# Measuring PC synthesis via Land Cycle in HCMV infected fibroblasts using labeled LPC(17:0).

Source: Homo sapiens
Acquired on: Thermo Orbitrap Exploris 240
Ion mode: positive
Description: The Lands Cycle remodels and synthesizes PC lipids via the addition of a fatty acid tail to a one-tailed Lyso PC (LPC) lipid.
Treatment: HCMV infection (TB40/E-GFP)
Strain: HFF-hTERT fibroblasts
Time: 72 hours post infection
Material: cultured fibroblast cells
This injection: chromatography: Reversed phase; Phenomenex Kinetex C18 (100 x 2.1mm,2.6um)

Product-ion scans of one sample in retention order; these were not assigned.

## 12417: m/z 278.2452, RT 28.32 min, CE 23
(249.219 49)
(246.929 50)
(228.970 100)
(62.005 53)

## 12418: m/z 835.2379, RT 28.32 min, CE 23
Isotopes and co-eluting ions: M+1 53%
(792.835 86)
(367.303 63)
(357.070 68)
(356.072 70)
(355.070 100)
(300.879 60)
(101.951 57)

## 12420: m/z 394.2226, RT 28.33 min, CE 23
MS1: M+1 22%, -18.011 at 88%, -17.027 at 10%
(224.925 93)
(210.937 89)
(144.828 97)
(128.996 97)
(62.901 100)

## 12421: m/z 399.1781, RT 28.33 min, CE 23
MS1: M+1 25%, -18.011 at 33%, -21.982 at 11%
(399.178 100)
(369.289 2)
(341.803 2)
(340.054 2)
(298.304 2)
(207.924 2)
(139.899 2)

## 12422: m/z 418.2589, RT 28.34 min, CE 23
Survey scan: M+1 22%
(397.037 100)
(298.899 92)
(137.119 87)
(102.982 76)

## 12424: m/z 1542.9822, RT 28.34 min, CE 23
(815.417 100)
(722.138 83)
(514.586 83)
(483.441 94)
(452.173 81)
(319.886 76)
(249.978 81)
(209.219 78)

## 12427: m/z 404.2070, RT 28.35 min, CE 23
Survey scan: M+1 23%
(247.918 88)
(225.209 96)
(96.025 94)
(88.978 100)
(54.080 95)

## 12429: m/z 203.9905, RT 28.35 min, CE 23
(203.991 100)
(169.215 11)
(86.012 10)

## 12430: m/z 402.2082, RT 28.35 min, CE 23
(303.667 85)
(167.014 79)
(156.076 81)
(63.975 100)

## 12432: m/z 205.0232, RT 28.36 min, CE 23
(205.023 100)
(98.104 6)
(88.978 7)
(67.970 7)

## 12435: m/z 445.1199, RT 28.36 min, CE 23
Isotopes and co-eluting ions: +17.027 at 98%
(287.341 100)
(236.004 99)
(232.763 85)
(199.159 92)
(126.031 100)
(96.956 87)
(85.888 94)
(77.928 86)

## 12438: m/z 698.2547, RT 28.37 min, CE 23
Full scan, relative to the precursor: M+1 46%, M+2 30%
(388.419 50)
(369.121 53)
(343.403 49)
(340.748 47)
(239.096 61)
(222.806 54)
(221.085 51)
(202.090 100)
(126.847 44)
(101.953 46)

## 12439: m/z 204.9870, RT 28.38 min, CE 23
(204.987 100)
(193.237 10)
(167.074 10)
(88.978 22)

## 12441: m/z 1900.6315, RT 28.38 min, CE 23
(1732.389 28)
(1399.272 45)
(955.088 33)
(733.028 26)
(569.780 27)
(550.570 31)
(508.102 27)
(468.049 25)
(427.391 26)
(357.508 31)
(327.183 27)
(228.970 100)
(175.503 28)
(174.056 25)
(169.847 27)

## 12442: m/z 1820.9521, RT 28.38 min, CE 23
(1139.368 94)
(1069.504 100)
(1006.699 94)
(609.946 84)
(451.583 88)
(434.947 89)
(298.062 88)
(267.008 86)
(223.255 86)
(202.215 86)

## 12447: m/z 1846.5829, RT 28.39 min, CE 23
(1249.747 92)
(1197.289 87)
(722.579 100)
(563.337 84)
(281.514 69)
(243.696 96)
(225.291 87)

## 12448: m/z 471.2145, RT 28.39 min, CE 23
(471.215 100)
(425.029 40)
(254.773 42)
(176.890 37)
(169.198 38)
(169.120 38)
(144.880 38)
(86.939 39)
(68.978 40)
(57.953 37)

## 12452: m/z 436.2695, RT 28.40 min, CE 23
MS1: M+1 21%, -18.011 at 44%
(201.738 97)
(198.318 89)
(196.293 86)
(117.566 100)
(115.823 95)
(79.021 84)
(74.586 81)
(71.724 84)
(60.621 100)
(56.323 93)
(52.169 97)

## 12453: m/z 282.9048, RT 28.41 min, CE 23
(210.118 74)
(124.151 85)
(80.984 100)

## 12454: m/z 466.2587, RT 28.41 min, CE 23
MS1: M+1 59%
(255.717 15)
(236.795 16)
(225.146 14)
(202.078 100)
(152.948 14)
(69.880 14)
(62.925 14)

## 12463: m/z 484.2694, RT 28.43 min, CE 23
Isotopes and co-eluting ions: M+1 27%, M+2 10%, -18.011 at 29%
(484.274 32)
(355.386 24)
(314.694 19)
(227.851 20)
(203.082 30)
(202.077 100)
(188.134 22)
(62.091 18)

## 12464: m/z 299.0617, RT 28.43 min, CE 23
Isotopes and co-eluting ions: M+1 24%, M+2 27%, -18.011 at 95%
(299.061 23)
(281.299 18)
(281.277 20)
(203.084 21)
(202.078 100)
(194.856 17)
(141.824 19)

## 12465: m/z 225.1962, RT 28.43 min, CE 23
(225.196 100)
(216.018 16)
(206.185 17)
(202.078 80)
(168.813 18)
(110.005 17)
(70.055 15)
(60.938 16)

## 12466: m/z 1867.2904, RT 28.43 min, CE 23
(1071.162 16)
(1002.156 15)
(915.614 17)
(869.706 17)
(867.146 15)
(786.503 17)
(461.704 16)
(328.082 16)
(202.078 100)
(201.381 15)
(183.842 14)
(180.806 15)

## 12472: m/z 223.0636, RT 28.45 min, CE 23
(223.063 37)
(202.077 100)
(103.052 13)
(54.925 13)
(54.040 11)

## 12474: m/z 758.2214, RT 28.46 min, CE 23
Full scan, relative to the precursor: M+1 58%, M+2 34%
(758.222 7)
(503.107 47)
(481.032 7)
(467.471 5)
(461.024 5)
(429.089 52)
(415.037 40)
(389.007 5)
(362.123 5)
(359.028 35)
(355.071 39)
(344.978 5)
(341.018 13)
(299.062 100)
(295.104 10)
(281.051 38)
(239.096 16)
(228.970 5)
(226.773 4)
(221.085 17)
(149.045 8)
(109.130 5)
(80.948 7)

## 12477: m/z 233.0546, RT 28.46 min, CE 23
(233.055 100)
(199.865 13)
(127.950 12)
(89.875 12)
(88.978 25)
(76.892 12)

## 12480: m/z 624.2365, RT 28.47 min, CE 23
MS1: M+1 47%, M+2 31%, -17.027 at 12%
(615.415 53)
(594.044 45)
(460.681 65)
(228.969 100)
(151.927 47)
(120.112 48)

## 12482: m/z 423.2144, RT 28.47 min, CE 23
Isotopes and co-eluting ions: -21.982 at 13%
(423.214 100)
(327.739 10)
(223.142 10)
(140.993 8)

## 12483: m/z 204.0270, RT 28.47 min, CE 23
(204.027 100)
(111.947 9)
(62.944 8)

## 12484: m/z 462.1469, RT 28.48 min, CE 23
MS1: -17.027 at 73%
(357.265 95)
(259.231 99)
(133.931 93)
(124.077 88)
(106.845 93)
(97.964 100)

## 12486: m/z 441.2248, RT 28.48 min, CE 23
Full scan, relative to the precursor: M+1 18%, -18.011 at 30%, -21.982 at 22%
(441.224 100)
(410.275 4)
(286.021 4)
(228.971 5)
(205.933 4)
(203.085 20)
(197.786 4)
(122.041 3)
(112.875 4)

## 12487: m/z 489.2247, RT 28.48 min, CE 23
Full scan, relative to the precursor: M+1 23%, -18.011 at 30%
(489.225 100)
(450.285 8)
(406.399 8)
(228.960 8)
(210.145 9)
(175.918 8)
(145.100 7)
(119.922 8)
(107.856 8)
(88.978 8)
(59.079 8)

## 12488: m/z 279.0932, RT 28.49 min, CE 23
(279.093 100)
(228.971 10)
(97.050 9)
(65.911 7)
(51.010 8)

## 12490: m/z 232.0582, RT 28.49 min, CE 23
(232.058 100)
(186.240 14)
(80.874 15)

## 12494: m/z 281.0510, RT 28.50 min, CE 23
(281.052 100)
(194.854 37)
(189.932 39)
(189.095 47)
(186.059 37)
(176.082 43)
(137.898 45)
(109.879 40)
(90.074 38)

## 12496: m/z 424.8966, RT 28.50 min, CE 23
(310.052 85)
(290.786 96)
(267.741 83)
(260.183 87)
(238.232 92)
(218.009 94)
(121.038 91)
(58.917 100)

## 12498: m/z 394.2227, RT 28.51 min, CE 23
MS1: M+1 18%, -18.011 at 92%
(241.989 84)
(186.199 82)
(182.050 96)
(71.018 100)
(64.082 90)

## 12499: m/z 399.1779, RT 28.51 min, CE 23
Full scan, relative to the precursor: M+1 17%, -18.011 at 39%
(399.178 100)
(276.561 2)
(199.763 2)
(74.398 2)
(64.297 2)
(60.495 2)

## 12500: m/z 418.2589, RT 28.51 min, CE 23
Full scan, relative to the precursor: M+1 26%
(334.665 100)
(243.214 91)
(235.274 86)
(170.196 90)

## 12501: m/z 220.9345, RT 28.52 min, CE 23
(202.090 50)
(90.977 100)
(58.064 26)
(50.905 31)

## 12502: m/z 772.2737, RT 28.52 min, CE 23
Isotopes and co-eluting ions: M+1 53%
(686.630 57)
(597.634 52)
(466.140 54)
(447.658 52)
(420.695 53)
(318.857 54)
(307.339 48)
(221.086 63)
(205.098 52)
(202.089 87)
(191.955 53)
(171.171 53)
(137.916 45)
(109.972 47)
(80.948 100)

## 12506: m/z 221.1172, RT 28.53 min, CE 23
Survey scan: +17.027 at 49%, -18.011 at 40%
(221.117 100)
(112.020 7)
(93.022 8)
(90.977 26)

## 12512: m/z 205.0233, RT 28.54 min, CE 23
(205.023 100)
(189.185 7)
(176.992 8)
(166.799 8)
(88.978 10)

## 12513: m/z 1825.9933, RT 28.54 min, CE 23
(636.008 64)
(565.508 56)
(504.002 60)
(244.999 63)
(244.116 56)
(228.266 62)
(227.272 56)
(202.089 100)
(173.336 76)

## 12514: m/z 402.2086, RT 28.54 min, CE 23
(326.359 58)
(299.855 45)
(270.163 56)
(202.090 100)
(169.115 48)
(151.953 50)

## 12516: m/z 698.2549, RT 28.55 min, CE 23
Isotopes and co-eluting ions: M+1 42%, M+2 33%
(423.101 89)
(295.104 85)
(256.950 84)
(221.085 87)
(120.881 81)
(93.054 91)
(90.010 100)
(88.978 89)

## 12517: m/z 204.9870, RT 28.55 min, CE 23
(204.987 100)
(167.921 11)
(161.069 11)
(88.978 25)

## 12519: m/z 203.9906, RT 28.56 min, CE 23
(203.991 100)
(193.207 12)
(186.786 10)
(126.856 12)
(108.026 12)

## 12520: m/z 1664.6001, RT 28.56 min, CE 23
(863.549 100)
(526.732 72)
(353.181 75)
(265.764 82)

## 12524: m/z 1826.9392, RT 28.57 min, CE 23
(1803.458 29)
(1110.097 30)
(899.101 31)
(735.002 31)
(561.531 31)
(357.374 27)
(328.739 29)
(228.968 100)
(202.089 44)
(196.658 28)
